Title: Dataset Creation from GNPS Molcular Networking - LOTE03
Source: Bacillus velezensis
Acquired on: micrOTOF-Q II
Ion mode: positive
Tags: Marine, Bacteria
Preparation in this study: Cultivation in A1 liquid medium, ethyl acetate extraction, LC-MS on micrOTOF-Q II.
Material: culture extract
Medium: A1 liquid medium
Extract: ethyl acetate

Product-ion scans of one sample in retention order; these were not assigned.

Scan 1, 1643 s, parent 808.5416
# >20%
808.5478
# <20%
291.2381 792.5159 292.2413 507.2678 317.2379 423.3295 107.0453 791.5775 665.3841 619.5895 485.2778 592.7339 793.5054

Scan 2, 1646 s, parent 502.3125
# >20%
133.0994 91.0480 337.2034 111.0779 105.0690 485.2923
# <20%
149.0954 127.0764 109.0621 134.1035 338.2055 486.2931 107.0776 319.1889

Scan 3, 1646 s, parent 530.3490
# >20%
485.2932 530.3433 337.2010 395.2925 393.2834 133.0977 338.2110 512.4681 486.2896 111.0722 396.3041
# <20%
510.4547 511.3807 394.2824

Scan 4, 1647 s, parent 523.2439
# >20%
523.2481 521.3411
# <20%
327.2007 520.3576 509.3932 473.3510 297.2242 505.3606 109.0881 465.3705 325.2963 327.3153 480.4251 312.1117

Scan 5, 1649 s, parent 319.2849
# >20%
270.1857 288.1928 271.1923
# <20%
91.0494 156.0396 299.1694 289.2109 300.1849 103.0450 120.0559 117.0728 302.1971 130.0637 284.1584

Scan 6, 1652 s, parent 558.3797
# >20%
369.2786 370.2831 387.2888
# <20%
388.2903 558.3806 337.2502 371.2818 105.0658 319.2416 543.3810 505.3239 107.0815

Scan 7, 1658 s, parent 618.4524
# >20%
291.2300 601.4302 525.3809 399.2305 106.0833 335.2513 110.0581 602.4359 526.3901 313.2004 317.2509
# <20%
573.3972 540.4390 292.2351

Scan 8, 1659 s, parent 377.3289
# >20%
339.2747 311.2883 361.2774 375.2919 301.2676 340.2878 106.0928 357.2586 360.2484 137.1362 287.2355 340.4052 150.0446 358.2154

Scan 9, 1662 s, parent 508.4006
# >20%
373.2741 355.2626 309.2565 374.2764 337.2522 356.2656
# <20%
310.2588 491.3717 417.2994 338.2567 357.2748 105.0690 107.0827 145.1000

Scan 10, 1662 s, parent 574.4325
# >20%
557.4073 291.2309 335.2561 355.2204 481.3410 315.1743 558.3994 305.2477 331.2541 336.2573 357.2876
# <20%
356.2179 571.4490 337.2204

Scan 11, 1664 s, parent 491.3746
# >20%
355.2616 309.2547 310.2598 337.2465 373.2756
# <20%
356.2633 357.2788 107.0795 374.2764 327.2679 319.2523 273.1789 417.3130 105.0712

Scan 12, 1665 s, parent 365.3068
# >20%
295.2321 277.1965 296.2233 120.0421 363.2627 137.0919 289.2113 338.2701 297.2126 91.0541 321.2838 132.0827 318.2734 331.3592
